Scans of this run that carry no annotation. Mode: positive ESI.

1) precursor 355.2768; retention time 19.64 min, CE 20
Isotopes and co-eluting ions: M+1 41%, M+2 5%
47.068	143
58.063	297
72.901	32
133.100	32
238.276	32
276.734	32
279.135	190
314.792	32
317.380	32
319.893	32
325.041	32
351.156	32
355.279	999

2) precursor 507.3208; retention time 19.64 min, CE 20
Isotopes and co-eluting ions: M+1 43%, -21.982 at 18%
73.041	56
126.143	56
127.035	372
142.059	254
171.060	211
187.782	56
190.901	56
199.089	267
201.104	205
205.196	56
209.801	56
226.186	56
239.053	56
283.926	56
307.269	56
309.881	93
327.117	161
390.843	56
395.934	112
401.655	56
505.450	130
507.325	999

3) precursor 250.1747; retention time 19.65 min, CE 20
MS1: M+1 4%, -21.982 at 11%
40.405	180
45.085	180
50.157	180
64.687	180
65.834	180
69.810	180
72.611	180
84.375	180
107.619	180
110.419	200
117.925	180
151.916	180
166.088	999
169.610	180
204.350	180
241.328	180

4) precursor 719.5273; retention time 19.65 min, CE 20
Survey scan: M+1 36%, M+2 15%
129.089	236
129.985	209
195.996	313
313.177	143
315.146	263
333.200	170
336.222	313
349.193	467
349.231	406
350.230	307
351.208	785
352.206	159
353.227	379
383.200	269
403.162	143
607.376	296
717.107	154
717.511	450
717.528	406
717.572	549
717.928	181
719.528	999

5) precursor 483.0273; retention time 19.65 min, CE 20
40.961	87
45.034	153
62.981	146
70.063	31
133.084	146
142.937	313
153.996	129
164.920	111
169.992	261
265.076	31
285.134	42
309.013	31
314.985	111
326.153	31
355.274	31
403.076	198
418.742	31
418.845	31
421.081	87
426.451	31
481.355	84
483.026	999

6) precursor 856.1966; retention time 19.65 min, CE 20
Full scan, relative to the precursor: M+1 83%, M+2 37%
70.050	39
79.096	39
176.787	39
220.773	39
222.029	99
275.327	39
275.932	39
290.827	39
309.837	39
313.889	39
335.276	39
354.856	39
360.722	39
371.227	39
484.053	108
593.403	86
796.575	86
809.580	90
853.065	78
854.036	112
854.641	73
856.191	999

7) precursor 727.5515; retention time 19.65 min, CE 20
46.064	999
46.070	181
60.043	154
69.066	223
149.053	157
191.067	223
192.071	130
205.080	154
219.206	139
229.188	109
238.643	106
302.210	172
317.201	214
339.188	112
357.196	284
359.214	326
369.344	202
685.430	232
685.537	118
686.553	148
725.538	142
727.551	773

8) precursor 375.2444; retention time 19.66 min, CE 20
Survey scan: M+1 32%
52.998	18
122.095	21
223.963	11
249.103	28
329.183	22
375.245	999

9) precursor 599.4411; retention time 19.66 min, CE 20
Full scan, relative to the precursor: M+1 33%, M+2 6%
116.016	164
136.050	25
153.955	25
156.806	25
167.158	25
172.112	105
177.111	96
227.171	25
230.041	25
276.162	25
283.982	25
284.011	25
310.831	59
337.115	25
359.156	74
438.459	25
443.893	25
459.661	28
484.568	25
541.419	141
597.494	40
599.440	999

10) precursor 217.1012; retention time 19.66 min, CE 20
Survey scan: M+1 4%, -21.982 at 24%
48.460	999
48.751	999
65.009	999
71.561	999
108.207	999
138.361	999
179.508	999
187.429	999
192.681	999
199.140	999

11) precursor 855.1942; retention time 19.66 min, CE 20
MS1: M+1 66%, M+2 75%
43.022	30
54.041	30
56.049	30
103.080	30
142.891	30
173.114	110
182.131	30
206.857	30
232.235	30
255.984	30
281.045	174
357.060	100
402.336	33
459.342	47
478.328	80
581.020	40
664.438	84
728.575	70
853.209	164
853.548	94
853.639	63
855.196	999

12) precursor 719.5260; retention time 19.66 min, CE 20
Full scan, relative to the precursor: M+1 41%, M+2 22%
72.098	34
112.072	34
263.120	121
288.090	41
325.308	166
346.302	170
349.229	505
350.197	219
350.230	147
351.211	234
352.221	166
353.221	143
409.250	162
449.118	177
467.100	106
555.059	102
587.454	83
621.816	75
633.503	64
717.539	392
717.576	482
719.523	999

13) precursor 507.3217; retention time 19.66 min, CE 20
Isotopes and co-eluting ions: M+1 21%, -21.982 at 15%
41.974	22
46.064	101
58.985	22
244.149	60
256.257	121
265.095	53
267.204	75
300.148	22
331.906	22
381.091	89
420.835	22
468.464	22
471.810	22
505.362	111
507.322	999

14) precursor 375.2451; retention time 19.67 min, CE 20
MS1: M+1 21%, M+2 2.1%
182.092	16
249.108	15
284.173	12
375.246	999

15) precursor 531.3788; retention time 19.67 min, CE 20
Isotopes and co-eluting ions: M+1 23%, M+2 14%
53.902	27
67.095	27
88.074	229
158.005	27
167.195	27
176.787	27
188.846	27
258.323	27
329.791	27
343.202	27
406.787	27
418.118	109
432.987	27
442.880	27
472.883	27
486.012	57
529.405	63
531.383	999

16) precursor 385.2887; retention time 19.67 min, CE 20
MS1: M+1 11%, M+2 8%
40.961	390
58.075	413
70.064	346
138.895	68
150.012	68
191.962	68
217.079	255
226.924	68
235.735	68
245.787	68
257.112	68
266.223	68
284.083	68
287.228	68
323.683	68
329.871	68
332.216	120
360.268	68
385.287	999

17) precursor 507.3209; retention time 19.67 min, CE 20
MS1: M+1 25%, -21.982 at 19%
45.031	185
95.084	22
156.068	99
158.005	22
230.105	106
238.839	22
259.116	84
266.282	22
276.162	22
279.734	22
299.881	22
301.129	22
314.931	22
315.819	22
325.767	22
371.152	47
399.164	87
447.333	106
449.243	49
505.421	49
505.516	52
507.322	999

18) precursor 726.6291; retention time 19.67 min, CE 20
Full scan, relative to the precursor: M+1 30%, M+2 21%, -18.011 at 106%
46.064	999
47.067	50
114.067	53
133.100	40
165.089	40
273.250	47
317.204	61
339.187	61
357.202	73
359.212	127
369.345	79
370.355	54
383.325	61
679.988	51
685.425	52
688.556	45
726.626	306

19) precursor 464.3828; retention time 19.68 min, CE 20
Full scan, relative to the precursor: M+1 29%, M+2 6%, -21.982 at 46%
225.149	9
307.178	10
338.160	10
377.186	12
464.383	999

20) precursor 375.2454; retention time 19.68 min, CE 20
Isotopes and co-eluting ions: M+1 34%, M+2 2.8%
46.064	24
249.103	17
309.080	15
375.246	999

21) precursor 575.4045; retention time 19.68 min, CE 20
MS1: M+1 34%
60.901	42
121.062	186
124.155	42
136.048	190
183.825	46
200.909	42
204.195	42
214.964	42
259.137	42
265.960	107
270.240	172
273.099	42
283.757	42
285.269	88
307.220	163
464.383	125
465.391	84
486.348	102
507.359	70
558.556	102
573.386	237
575.406	999

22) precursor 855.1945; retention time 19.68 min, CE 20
77.881	21
131.151	21
143.117	112
228.884	21
246.078	21
311.213	21
359.767	21
362.070	21
374.097	48
430.088	69
448.096	91
464.378	69
551.263	117
602.431	89
615.167	66
675.517	32
729.560	89
782.648	66
824.030	55
834.636	50
853.675	160
855.198	999

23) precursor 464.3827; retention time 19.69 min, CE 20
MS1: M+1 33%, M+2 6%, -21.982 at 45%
46.064	7
60.044	10
186.087	10
399.170	6
404.687	6
420.464	10
424.329	7
464.383	999

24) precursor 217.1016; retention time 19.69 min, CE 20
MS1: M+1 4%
56.057	779
60.950	219
102.091	804
203.058	219
217.098	999

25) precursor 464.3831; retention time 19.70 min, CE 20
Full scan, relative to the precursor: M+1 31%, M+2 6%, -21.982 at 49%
46.065	9
150.022	19
155.067	12
351.209	16
399.170	13
434.424	7
464.383	999

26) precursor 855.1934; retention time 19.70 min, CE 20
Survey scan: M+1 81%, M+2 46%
184.070	104
223.060	74
224.063	89
266.996	74
277.140	78
334.204	113
343.005	46
355.067	46
615.490	46
647.896	113
717.529	24
722.531	28
726.507	59
729.543	46
744.541	70
782.548	41
786.572	52
805.536	33
832.562	63
853.158	67
853.641	59
855.193	999

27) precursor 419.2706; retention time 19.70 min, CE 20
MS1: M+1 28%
67.014	23
86.095	18
127.035	12
200.778	20
419.271	999

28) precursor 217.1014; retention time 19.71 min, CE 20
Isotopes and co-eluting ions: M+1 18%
58.065	552
82.935	118
108.984	118
130.935	118
149.841	118
176.069	118
199.136	118
217.102	999

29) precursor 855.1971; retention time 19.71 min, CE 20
71.927	34
132.919	34
134.092	130
143.158	34
185.177	34
290.232	34
302.789	34
355.072	249
357.062	115
366.380	34
371.098	100
373.092	161
419.340	34
434.096	103
449.974	34
627.451	57
655.476	69
705.661	134
808.575	92
838.645	100
853.651	69
855.196	999

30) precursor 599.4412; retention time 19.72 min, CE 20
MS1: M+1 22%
45.032	49
106.060	13
162.119	55
174.853	13
180.818	13
266.798	13
267.785	13
290.039	13
294.995	21
322.197	13
352.395	101
353.954	13
367.247	13
384.178	13
393.233	13
411.321	46
453.538	13
465.394	67
472.903	13
495.028	15
501.578	13
599.442	999

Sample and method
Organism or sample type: Homo sapiens
Mass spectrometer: Bruker TIMS tof MS
Extract: untreated raw urine
Material: urine
Run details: sample source: Urine; chromatography: Reversed phase; Bruker Intensity Solo 1.8 C18-2 (2.1 × 100 mm 1.8 μm 90 Å)
Study: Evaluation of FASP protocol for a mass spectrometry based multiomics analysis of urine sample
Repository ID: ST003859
